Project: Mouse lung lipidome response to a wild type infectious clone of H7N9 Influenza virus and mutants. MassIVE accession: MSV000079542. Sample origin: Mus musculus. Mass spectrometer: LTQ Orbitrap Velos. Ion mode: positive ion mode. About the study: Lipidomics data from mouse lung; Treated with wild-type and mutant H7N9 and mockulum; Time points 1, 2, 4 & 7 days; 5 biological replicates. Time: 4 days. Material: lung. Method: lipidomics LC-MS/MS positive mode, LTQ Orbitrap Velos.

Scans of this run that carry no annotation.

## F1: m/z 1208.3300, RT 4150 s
281.003 29, 282.035 25, 283.090 35, 285.003 16, 327.012 17, 327.949 15, 341.004 30, 342.045 16, 343.009 42, 344.087 17, 355.105 50, 356.106 31, 357.078 65, 358.081 39, 359.084 29, 429.172 50, 430.132 67, 431.056 100, 432.018 74, 433.108 47, 504.188 30, 505.216 69, 506.095 43, 507.173 24, 508.163 21, 1175.097 43, 1190.383 24, 1191.370 23

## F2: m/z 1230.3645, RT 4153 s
341.057 10, 416.261 20, 429.101 19, 502.315 22, 566.398 35, 807.706 19, 811.818 31, 915.206 14, 951.540 47, 1001.807 46, 1072.032 16, 1084.222 57, 1185.346 19, 1186.431 59, 1212.973 100

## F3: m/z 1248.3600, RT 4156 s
301.188 10, 503.217 13, 504.216 3, 606.339 5, 641.741 8, 837.807 5, 943.931 5, 1052.280 8, 1100.448 14, 1102.293 3, 1186.406 19, 1188.326 17, 1190.282 14, 1191.074 8, 1198.887 8, 1199.593 4, 1212.401 2, 1215.372 7, 1230.435 22, 1231.235 5, 1248.359 100

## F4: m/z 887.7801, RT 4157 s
531.474 5, 549.514 3, 550.590 5, 551.422 4, 559.505 4, 575.617 4, 578.764 6, 587.585 4, 588.557 19, 589.651 15, 590.526 12, 591.679 9, 592.519 3, 599.706 3, 600.497 10, 601.607 18, 602.620 10, 604.540 6, 605.571 4, 614.667 5, 631.616 5, 645.673 5, 827.846 3, 851.904 3, 852.731 8, 854.897 4, 869.674 23, 870.801 100

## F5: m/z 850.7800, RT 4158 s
547.522 6, 548.597 16, 549.511 45, 550.575 51, 551.526 42, 552.539 21, 553.586 12, 569.484 35, 571.588 15, 574.592 4, 575.526 27, 576.614 43, 577.611 85, 578.518 100, 579.550 62, 580.596 4, 594.591 4, 595.459 16, 597.509 62, 603.546 7, 604.547 11, 605.644 9, 607.536 5, 623.572 7, 625.564 4, 815.791 6, 832.821 10, 833.806 85

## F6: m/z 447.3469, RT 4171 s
85.103 20, 99.063 16, 141.023 79, 148.999 6, 167.013 2, 289.088 100, 289.785 2, 307.143 35, 429.374 2, 431.080 5

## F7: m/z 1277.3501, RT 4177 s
265.099 5, 266.977 16, 281.028 46, 282.117 17, 282.972 7, 325.003 10, 326.158 5, 326.999 12, 341.018 38, 342.023 15, 343.078 10, 355.083 100, 356.073 34, 357.110 33, 369.212 7, 415.091 11, 416.071 6, 429.131 84, 430.134 38, 431.085 33, 503.131 50, 504.097 38, 505.118 30, 577.203 8, 578.593 5, 579.365 5, 1245.281 20, 1261.086 10

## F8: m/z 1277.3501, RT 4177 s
265.964 2, 266.974 6, 268.058 5, 280.991 53, 282.038 21, 295.087 4, 325.031 12, 325.934 6, 326.924 9, 341.073 39, 342.058 19, 355.054 100, 356.040 39, 369.121 4, 415.118 10, 416.088 5, 429.057 100, 430.060 48, 431.040 3, 503.114 59, 504.208 34, 577.183 5, 578.085 7, 890.349 2, 1022.346 8, 1242.825 3, 1244.142 19, 1260.368 7

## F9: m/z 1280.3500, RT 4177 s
266.947 17, 269.030 9, 280.994 37, 282.024 22, 283.022 17, 325.033 10, 326.985 14, 341.043 27, 342.045 26, 343.032 22, 343.932 13, 355.056 91, 356.063 53, 357.023 100, 358.065 21, 415.067 9, 429.121 66, 430.102 43, 431.058 61, 432.105 27, 433.166 19, 503.108 21, 504.193 33, 505.100 36, 506.170 12, 507.160 13, 1247.250 30, 1263.300 10

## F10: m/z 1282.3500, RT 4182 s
266.999 20, 281.077 18, 282.074 34, 283.096 32, 284.067 29, 329.132 16, 341.048 30, 342.115 23, 342.995 33, 345.157 24, 355.210 95, 356.146 42, 357.099 100, 358.121 27, 359.168 25, 429.154 35, 430.200 56, 431.232 60, 432.206 71, 433.163 57, 434.178 17, 503.234 36, 504.170 35, 505.188 52, 506.090 52, 507.153 57, 1249.341 41, 1265.378 20

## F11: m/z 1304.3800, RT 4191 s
355.230 16, 429.045 10, 559.237 10, 697.797 10, 738.796 11, 794.590 8, 870.169 16, 943.849 12, 1021.069 10, 1049.609 19, 1063.171 9, 1075.950 17, 1082.183 11, 1091.239 11, 1099.207 9, 1102.837 8, 1135.849 10, 1141.289 8, 1180.797 10, 1215.357 14, 1216.167 18, 1245.452 15, 1258.289 26, 1259.508 17, 1268.349 20, 1286.239 100, 1287.073 34, 1288.478 25

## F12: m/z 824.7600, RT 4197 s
522.592 1, 523.540 11, 524.560 29, 525.548 25, 549.607 31, 550.576 99, 551.563 100, 552.559 30, 553.568 26, 577.603 10, 578.596 34, 579.603 41, 806.854 4, 807.809 13

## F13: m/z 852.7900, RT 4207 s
549.569 10, 550.554 23, 551.548 53, 552.531 75, 553.529 49, 554.562 9, 555.578 5, 565.508 2, 571.504 21, 575.578 7, 576.556 15, 577.541 55, 578.538 88, 579.539 100, 580.550 69, 581.565 43, 582.455 1, 597.506 30, 599.557 19, 603.485 1, 604.615 3, 605.611 9, 606.589 12, 607.552 10, 625.539 3, 817.843 2, 835.186 7, 835.826 38

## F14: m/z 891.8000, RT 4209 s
494.459 4, 549.769 4, 550.592 3, 573.516 7, 574.578 11, 575.570 21, 576.534 41, 577.563 6, 578.574 12, 590.530 5, 591.533 54, 592.552 100, 593.563 7, 594.617 7, 602.589 5, 603.610 11, 604.684 25, 609.626 3, 611.572 5, 617.616 15, 618.626 28, 619.650 21, 620.572 57, 635.585 3, 838.853 4, 856.784 48, 873.844 10, 874.802 65

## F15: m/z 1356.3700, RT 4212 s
342.955 6, 356.208 20, 358.126 18, 359.188 5, 404.026 4, 431.029 29, 432.240 5, 581.038 6, 1117.400 6, 1160.027 5, 1209.426 3, 1356.367 100

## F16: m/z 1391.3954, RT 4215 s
740.870 41, 1029.868 14, 1065.877 39, 1172.449 30, 1280.138 100, 1345.635 50

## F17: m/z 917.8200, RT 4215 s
551.644 3, 552.717 2, 575.624 11, 576.652 7, 577.621 8, 578.514 3, 589.662 3, 592.741 3, 599.557 3, 600.547 4, 601.633 14, 602.649 26, 603.592 17, 604.590 24, 615.733 2, 617.528 38, 618.531 100, 619.491 13, 620.603 29, 634.190 3, 660.497 3, 661.602 11, 857.823 10, 858.805 7, 872.864 4, 882.843 30, 899.761 19, 900.816 66

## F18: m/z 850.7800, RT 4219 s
263.236 1, 548.586 3, 549.545 11, 550.547 31, 551.547 38, 552.549 27, 553.539 31, 575.556 23, 576.552 79, 577.540 100, 578.539 30, 579.534 33, 603.621 1, 604.674 5, 605.663 8, 815.832 2, 833.746 21

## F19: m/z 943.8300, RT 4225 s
349.376 6, 565.638 8, 576.664 8, 577.783 7, 601.772 12, 602.660 16, 604.515 9, 611.635 11, 615.548 8, 616.726 12, 617.565 6, 618.603 15, 629.688 9, 631.590 5, 639.393 5, 659.616 7, 660.734 10, 661.637 28, 687.703 16, 855.822 10, 866.794 6, 882.030 10, 885.022 25, 898.815 7, 907.910 13, 909.121 18, 925.972 100, 927.022 38

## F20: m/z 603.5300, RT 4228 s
135.045 10, 149.087 10, 151.089 6, 163.115 8, 165.104 4, 177.109 4, 245.214 7, 246.202 5, 247.199 26, 263.203 18, 264.188 11, 265.197 100, 266.156 15, 267.198 6, 319.237 24, 320.236 18, 321.239 23, 339.274 28, 340.292 7, 341.265 6, 510.502 4, 511.498 5, 528.527 13, 529.523 25, 546.506 15, 547.512 11, 584.578 5, 585.560 4

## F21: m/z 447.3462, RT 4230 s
99.104 15, 141.075 69, 149.024 5, 167.019 1, 289.061 100, 289.903 2, 307.188 32, 429.443 1, 431.159 4

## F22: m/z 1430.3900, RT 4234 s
297.203 19, 298.850 56, 339.150 20, 341.277 22, 341.964 36, 343.011 100, 356.179 39, 357.042 55, 359.131 47, 429.260 20, 430.191 11, 431.108 29, 432.272 47, 446.411 16, 503.141 12, 506.032 32, 1101.998 13, 1298.998 23, 1328.298 41, 1385.292 26, 1397.338 28, 1400.470 24, 1412.623 98

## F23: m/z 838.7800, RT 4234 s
523.604 2, 524.565 3, 525.456 1, 536.559 3, 537.549 16, 538.562 43, 539.543 37, 549.554 4, 550.572 16, 551.541 23, 552.574 24, 553.560 26, 563.558 29, 564.558 93, 565.554 100, 566.562 12, 567.551 10, 577.597 10, 578.601 41, 579.580 49, 580.734 1, 591.562 2, 592.660 7, 593.616 10, 778.664 12, 779.692 15, 820.806 6, 821.815 20

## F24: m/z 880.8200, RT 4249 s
552.866 1, 573.740 1, 576.616 2, 577.596 14, 578.549 37, 579.599 81, 580.592 100, 581.613 63, 593.677 1, 597.658 2, 598.793 2, 599.568 46, 603.622 8, 604.591 13, 605.603 37, 606.601 61, 607.616 42, 608.588 4, 609.806 3, 623.564 3, 624.612 3, 625.595 29, 846.059 1, 862.902 4, 863.875 33, 864.882 1

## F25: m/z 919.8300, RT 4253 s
478.372 4, 552.703 8, 577.587 12, 578.552 10, 579.613 4, 591.711 5, 592.609 8, 602.499 4, 603.614 25, 604.667 29, 605.750 5, 618.712 4, 619.637 50, 620.557 100, 621.638 5, 622.895 8, 623.669 5, 637.786 8, 639.502 5, 662.606 4, 663.566 5, 671.451 4, 759.022 4, 802.557 5, 859.753 8, 884.924 14, 901.897 19, 902.861 42

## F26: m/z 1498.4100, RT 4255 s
325.038 5, 326.998 7, 340.940 20, 355.112 64, 356.350 2, 369.089 14, 415.168 5, 429.139 100, 430.409 3, 503.121 22, 577.262 15, 580.557 2, 651.237 4, 897.313 7, 1148.378 5, 1308.223 2, 1410.571 7, 1423.232 6, 1438.579 5, 1444.616 7, 1462.255 14, 1480.431 6

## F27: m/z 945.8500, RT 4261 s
361.366 10, 576.653 13, 577.656 11, 578.694 19, 603.622 16, 604.660 48, 605.442 12, 617.572 18, 618.632 38, 630.733 11, 662.794 16, 663.727 23, 675.664 10, 689.783 25, 757.704 10, 799.672 22, 815.596 10, 869.834 10, 883.859 19, 885.790 17, 899.686 12, 900.805 11, 903.837 12, 909.791 11, 911.035 18, 927.878 100, 929.032 30, 936.567 13

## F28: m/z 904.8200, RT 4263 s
576.584 1, 577.625 1, 601.622 2, 602.609 10, 603.638 39, 604.628 98, 605.591 100, 606.590 8, 607.614 6, 630.672 1, 631.630 2, 869.852 3, 887.041 4, 887.894 36

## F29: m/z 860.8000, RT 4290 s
529.592 2, 537.670 2, 538.641 7, 539.602 4, 551.669 2, 561.580 42, 562.572 3, 563.588 48, 575.624 11, 576.594 2, 577.661 7, 578.583 12, 586.633 2, 587.564 38, 589.719 11, 601.538 10, 602.665 5, 603.590 13, 604.644 19, 675.640 2, 797.955 2, 800.966 5, 816.064 2, 824.907 3, 825.923 4, 842.915 15, 843.870 100, 844.601 3

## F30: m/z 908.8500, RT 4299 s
577.628 1, 578.602 2, 579.654 7, 580.634 7, 581.632 4, 593.646 3, 599.637 2, 603.602 6, 604.585 16, 605.618 44, 606.608 75, 607.598 100, 608.607 93, 609.612 55, 610.759 2, 611.700 1, 617.728 2, 625.579 25, 627.572 41, 632.820 2, 633.747 5, 634.626 9, 635.665 7, 653.633 3, 873.933 2, 890.877 3, 891.886 31

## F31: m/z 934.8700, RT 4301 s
283.350 3, 311.373 3, 579.721 4, 603.550 3, 604.641 28, 605.656 37, 606.663 53, 607.560 28, 608.673 4, 609.636 6, 619.655 8, 625.655 5, 627.775 3, 629.414 4, 630.640 9, 631.630 13, 632.700 26, 633.706 58, 634.641 100, 635.643 54, 636.646 4, 649.595 6, 650.608 13, 660.630 5, 806.752 5, 899.923 10, 916.969 25, 917.962 76

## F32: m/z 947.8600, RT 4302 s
283.280 10, 313.343 11, 415.350 14, 577.411 20, 579.754 22, 580.625 10, 601.629 13, 603.644 38, 604.614 38, 606.698 39, 611.578 12, 618.524 22, 619.577 42, 620.615 79, 641.649 10, 644.626 10, 647.643 10, 648.673 77, 650.677 12, 663.535 13, 665.632 10, 666.665 10, 740.589 10, 829.793 10, 884.862 10, 912.978 42, 930.029 71, 930.901 100

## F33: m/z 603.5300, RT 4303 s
135.046 8, 137.085 2, 149.092 7, 151.088 4, 153.100 2, 163.103 4, 165.134 3, 177.130 2, 191.119 2, 205.159 1, 245.281 1, 247.214 24, 263.233 2, 265.225 100, 265.854 6, 285.289 1, 303.271 2, 319.267 4, 321.291 18, 323.265 3, 337.310 2, 339.289 30, 339.984 2, 341.316 2, 511.534 3, 529.569 18, 547.552 5, 585.503 2

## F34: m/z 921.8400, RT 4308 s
269.259 5, 319.375 6, 565.303 14, 575.570 8, 581.427 9, 585.585 6, 592.543 11, 593.639 14, 599.568 6, 600.584 6, 602.435 8, 604.591 13, 605.688 32, 606.549 46, 607.420 15, 619.510 47, 620.674 100, 621.631 62, 622.562 94, 637.642 7, 639.702 21, 787.010 9, 837.782 5, 847.532 10, 868.849 6, 886.922 32, 903.937 19, 904.865 67

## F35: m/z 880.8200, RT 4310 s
551.616 1, 577.595 24, 578.604 77, 579.567 100, 580.562 55, 581.572 58, 582.315 2, 605.607 18, 606.589 72, 607.594 95, 608.809 2, 609.646 1, 863.831 16

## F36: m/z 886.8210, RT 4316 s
537.559 38, 563.604 26, 587.602 9, 589.515 3, 599.530 1, 600.630 5, 601.572 10, 602.566 7, 603.657 15, 604.692 4, 605.766 1, 613.592 21, 627.650 6, 628.578 6, 629.615 15, 630.657 3, 851.927 2, 868.767 12, 869.871 100, 870.912 3

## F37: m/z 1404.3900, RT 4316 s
591.622 14, 968.015 5, 1134.332 24, 1152.050 5, 1188.309 7, 1340.485 14, 1347.802 11, 1386.252 9, 1404.404 100

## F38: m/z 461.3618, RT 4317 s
83.099 6, 97.119 2, 99.073 36, 141.085 72, 149.003 12, 155.094 59, 166.995 3, 255.143 2, 289.112 100, 290.232 1, 303.102 100, 307.199 44, 321.211 33, 322.056 1, 329.678 1, 387.239 4, 398.209 2, 401.332 2, 405.321 3, 419.405 1, 425.433 1, 443.379 22, 444.417 3

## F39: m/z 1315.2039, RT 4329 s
457.375 9, 575.382 37, 602.691 38, 731.821 22, 925.901 34, 1011.815 24, 1016.501 20, 1036.181 18, 1077.192 26, 1117.571 17, 1157.237 26, 1224.464 26, 1256.025 53, 1258.075 49, 1270.193 8, 1280.168 28, 1283.088 16, 1287.417 33, 1297.639 9, 1298.408 100

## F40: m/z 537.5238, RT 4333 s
123.142 2, 127.128 4, 137.123 3, 141.144 6, 151.168 2, 155.090 9, 157.057 1, 169.171 7, 193.216 4, 225.176 13, 239.291 7, 253.131 2, 257.262 2, 263.306 12, 281.220 40, 282.053 13, 283.184 2, 297.368 9, 436.655 1, 477.442 3, 479.466 3, 481.262 3, 501.686 2, 503.038 2, 504.154 28, 505.106 4, 520.039 100, 521.152 16

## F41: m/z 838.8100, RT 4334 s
184.083 8, 357.085 5, 523.541 4, 537.568 53, 538.622 47, 539.630 41, 551.557 27, 552.584 6, 553.649 4, 563.657 18, 564.559 56, 565.633 91, 566.510 8, 567.611 6, 577.608 4, 578.619 5, 579.650 19, 653.642 28, 697.714 4, 761.618 7, 778.747 20, 779.630 100, 780.704 26, 791.649 23, 803.764 7, 820.646 32, 821.825 73, 822.555 6

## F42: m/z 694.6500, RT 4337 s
327.245 4, 350.297 4, 367.143 4, 369.325 63, 370.327 100, 371.411 61, 522.481 4, 535.616 5, 551.577 6, 559.363 5, 577.624 7, 583.220 4, 594.628 4, 613.612 4, 616.051 4, 618.490 10, 630.698 4, 631.579 12, 632.612 5, 634.526 8, 636.488 15, 649.564 36, 650.686 4, 658.828 11, 659.729 10, 663.246 4, 676.578 62, 677.613 49

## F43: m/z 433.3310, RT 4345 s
85.094 34, 99.078 16, 127.032 66, 141.035 77, 148.957 18, 166.995 2, 208.903 3, 210.878 3, 275.037 100, 275.943 2, 287.931 2, 289.068 99, 289.833 2, 293.112 32, 307.135 24, 318.923 5, 320.895 35, 321.899 3, 322.892 21, 323.812 2, 344.985 3, 370.261 1, 373.291 2, 375.306 1, 387.339 1, 397.482 2, 415.337 14, 416.295 4

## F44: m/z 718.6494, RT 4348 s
100.112 7, 116.066 2, 130.006 3, 147.130 3, 184.073 100, 197.207 3, 201.185 3, 252.213 3, 346.691 3, 388.806 3, 390.814 3, 503.569 3, 575.528 3

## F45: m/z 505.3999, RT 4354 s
193.207 3, 221.120 4, 237.236 4, 252.968 4, 281.086 13, 282.009 8, 283.010 14, 309.270 4, 323.344 4, 347.140 4, 388.306 4, 391.475 3, 405.481 4, 417.183 8, 429.353 5, 441.182 4, 445.417 7, 447.256 11, 449.465 5, 459.488 10, 460.412 15, 463.347 8, 469.478 9, 470.440 5, 486.539 5, 487.488 100, 488.450 19, 496.928 6

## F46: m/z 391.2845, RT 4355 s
71.103 14, 113.071 32, 141.081 2, 148.948 89, 166.952 19, 233.106 2, 260.995 21, 265.205 1, 279.091 100, 289.174 1, 331.301 1, 373.269 10, 374.215 1

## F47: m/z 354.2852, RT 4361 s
103.035 100, 175.063 68, 294.206 1, 335.274 1, 336.386 8, 337.190 31

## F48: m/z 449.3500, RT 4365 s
85.063 26, 99.086 16, 141.069 73, 142.100 57, 143.081 11, 148.991 6, 149.966 5, 150.999 5, 289.203 36, 290.186 91, 291.148 100, 293.258 3, 307.230 8, 308.155 25, 309.176 37, 337.241 3, 361.312 2, 375.238 5, 389.338 7, 391.269 7, 392.249 3, 403.426 5, 404.339 3, 413.417 6, 421.408 4, 431.393 61, 432.377 8, 433.193 7

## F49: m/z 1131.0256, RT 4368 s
283.337 3, 355.120 3, 356.080 2, 429.070 3, 430.097 3, 446.398 3, 549.521 10, 551.557 7, 575.499 40, 577.555 82, 579.552 2, 601.617 18, 603.629 42, 605.667 6, 829.834 8, 831.783 71, 833.894 3, 839.894 3, 857.786 100, 858.687 3, 859.807 12, 874.902 3, 878.635 2, 885.819 4, 1049.848 3, 1096.219 2, 1112.982 11, 1114.013 9

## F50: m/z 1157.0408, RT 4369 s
309.343 2, 573.452 2, 575.498 27, 576.640 1, 577.525 50, 578.482 2, 579.531 1, 601.542 43, 603.509 67, 605.355 10, 839.922 3, 855.776 14, 856.782 2, 857.846 100, 858.735 3, 859.846 9, 860.953 1, 883.837 54, 884.912 2, 885.904 8, 911.855 2, 969.059 1, 1094.108 1, 1097.061 2, 1122.119 3, 1138.166 4, 1139.378 10, 1140.234 7

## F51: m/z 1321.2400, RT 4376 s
442.813 4, 689.287 6, 710.646 5, 815.236 6, 867.984 4, 893.796 5, 903.184 5, 1068.027 6, 1117.400 4, 1120.196 5, 1145.411 6, 1163.657 5, 1227.200 6, 1244.962 4, 1259.798 7, 1261.501 22, 1263.576 9, 1264.487 5, 1270.575 4, 1271.286 8, 1279.587 8, 1285.819 5, 1286.580 4, 1292.075 6, 1293.941 5, 1302.575 6, 1303.459 100, 1304.335 8
